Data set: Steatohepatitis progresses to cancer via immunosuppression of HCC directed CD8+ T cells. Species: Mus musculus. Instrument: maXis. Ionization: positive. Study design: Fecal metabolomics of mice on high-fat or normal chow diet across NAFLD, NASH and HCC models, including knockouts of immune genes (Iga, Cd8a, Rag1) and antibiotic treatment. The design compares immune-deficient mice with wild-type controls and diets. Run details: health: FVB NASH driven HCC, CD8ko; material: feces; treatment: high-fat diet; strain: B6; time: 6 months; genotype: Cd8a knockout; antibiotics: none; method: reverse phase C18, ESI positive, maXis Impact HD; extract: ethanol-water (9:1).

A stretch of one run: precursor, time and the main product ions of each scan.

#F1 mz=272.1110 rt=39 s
86.0982 (46), 143.1293 (58), 166.0901 (75), 170.9137 (42), 173.0965 (100), 189.0533 (44), 195.1427 (33), 197.0612 (52), 205.0036 (35), 209.0281 (40), 233.0020 (65), 248.0117 (52), 248.9072 (42), 254.2421 (33)

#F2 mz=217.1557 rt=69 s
84.9612 (5), 95.0872 (9), 115.0501 (6), 117.0740 (7), 125.0329 (5), 132.1049 (6), 150.9678 (11), 158.9999 (7), 159.1092 (8), 164.1097 (13), 171.1461 (6), 171.9978 (7), 173.1301 (5), 175.1163 (4), 176.9501 (4), 191.9979 (9), 193.9805 (6), 199.0935 (5), 200.0975 (8), 200.1294 (12), 201.9283 (3), 203.0880 (6), 205.9845 (7), 207.0249 (7), 217.1576 (100)

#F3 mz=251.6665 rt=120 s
83.0638 (11), 84.0845 (12), 86.0962 (100), 110.0722 (11), 120.0479 (10), 120.0808 (15), 122.0488 (14), 130.1101 (9), 131.0883 (11), 147.0556 (9), 147.1158 (10), 157.0743 (9), 160.0810 (11), 168.0737 (8), 187.1077 (8), 197.1407 (13), 206.1029 (17), 207.0818 (9), 213.1568 (13), 215.1489 (9), 216.0348 (12), 219.0180 (8), 233.0870 (16), 242.1446 (14), 245.1589 (14), 246.1139 (11), 246.1672 (8), 250.1645 (10)

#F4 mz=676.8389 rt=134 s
86.0972 (10), 136.0617 (11), 147.0916 (10), 156.0661 (16), 187.0739 (11), 187.1406 (16), 203.0782 (11), 221.0156 (11), 229.1490 (10), 231.1352 (100), 281.1143 (19), 293.0204 (11), 299.1298 (26), 300.1220 (19), 304.0556 (16), 317.1349 (24), 327.2103 (12), 382.2021 (12), 392.1584 (13), 404.0634 (13), 414.0998 (13), 425.1413 (14), 439.1203 (11), 503.1835 (11), 668.3505 (16), 673.3654 (14), 674.2715 (14), 676.8366 (17)

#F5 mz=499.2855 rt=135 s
86.0997 (10), 110.0705 (9), 163.0804 (7), 171.1096 (6), 173.0937 (100), 174.0916 (7), 175.0489 (6), 184.8388 (6), 200.1407 (10), 211.1078 (24), 215.1433 (13), 228.1000 (6), 228.1365 (71), 229.1332 (6), 239.0591 (6), 272.1631 (21), 283.1995 (7), 327.2050 (44), 328.2116 (12), 389.0760 (6), 401.0726 (6), 408.1407 (6), 417.1873 (10), 424.2606 (7), 496.2362 (7), 496.2693 (10), 497.2725 (9), 499.2874 (54)

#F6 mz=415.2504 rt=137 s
86.0976 (39), 116.0738 (57), 120.0863 (48), 126.0552 (35), 127.0958 (22), 173.0920 (33), 187.1124 (53), 199.1085 (58), 215.0965 (23), 219.1417 (20), 229.1188 (22), 229.1563 (20), 238.1231 (21), 238.1627 (20), 241.1471 (21), 258.1573 (20), 270.1466 (100), 274.0474 (19), 274.1522 (24), 294.1310 (19), 298.1823 (21), 300.1633 (25), 303.1791 (20), 344.1786 (21), 370.1339 (21), 373.1705 (21), 376.2019 (20), 413.2725 (25)

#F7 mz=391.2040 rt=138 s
84.0814 (75), 86.0973 (62), 101.0752 (47), 126.0558 (64), 129.1020 (99), 149.0711 (64), 155.0885 (54), 164.0507 (89), 166.0619 (56), 170.1314 (44), 171.1100 (47), 201.1236 (92), 209.1319 (62), 211.1481 (65), 215.1436 (46), 216.0928 (42), 230.1294 (47), 244.1714 (73), 249.1395 (100), 251.1550 (47), 277.1337 (62), 279.1334 (95), 295.1433 (61), 298.1537 (65), 310.1317 (47), 341.6721 (54), 389.1567 (93), 389.2120 (46)

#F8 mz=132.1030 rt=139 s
86.0964 (100), 132.1014 (81)

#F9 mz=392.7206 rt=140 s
116.0708 (70), 120.0825 (24), 128.9875 (15), 129.1003 (19), 131.0494 (14), 136.0764 (16), 157.0769 (17), 166.0626 (22), 166.0970 (13), 201.1297 (12), 209.1277 (26), 221.1620 (14), 226.1540 (100), 227.1609 (34), 228.0957 (15), 229.1573 (12), 249.1297 (25), 260.1079 (15), 270.1595 (54), 279.1428 (56), 285.1017 (17), 295.1543 (14), 298.1345 (18), 300.1341 (13), 318.1882 (16), 319.1333 (14), 351.2051 (17), 391.2038 (35)

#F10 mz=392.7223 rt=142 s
116.0712 (100), 120.0822 (16), 125.0735 (18), 136.0738 (16), 137.0823 (15), 149.0323 (18), 157.0757 (24), 164.0474 (17), 166.0607 (27), 185.1676 (14), 209.1300 (91), 210.1357 (20), 215.1130 (18), 226.1559 (91), 240.1421 (15), 245.1163 (26), 261.1419 (17), 268.1278 (20), 270.1578 (44), 271.1707 (16), 279.1363 (29), 288.1717 (15), 339.2430 (16), 341.1420 (16), 373.1911 (15), 390.2090 (19), 391.1490 (15), 391.2189 (16)

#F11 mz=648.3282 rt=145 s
116.0730 (3), 128.0713 (5), 151.0867 (3), 156.0708 (7), 213.1256 (6), 214.1326 (4), 226.1571 (3), 231.0798 (4), 231.1352 (100), 232.1320 (5), 245.1362 (4), 251.1318 (4), 257.1201 (3), 275.1183 (4), 287.1392 (3), 299.1258 (22), 317.1335 (20), 333.1665 (4), 364.2409 (3), 415.2562 (4), 532.2408 (3), 592.1080 (3), 639.3203 (6), 645.2872 (4), 645.7740 (3), 646.2874 (4), 646.3522 (6), 648.3326 (23)

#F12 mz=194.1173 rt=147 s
120.0836 (23), 121.0824 (15), 135.0401 (14), 147.9953 (16), 151.0155 (7), 169.0553 (9), 169.9601 (9), 177.0969 (13), 194.1202 (100)
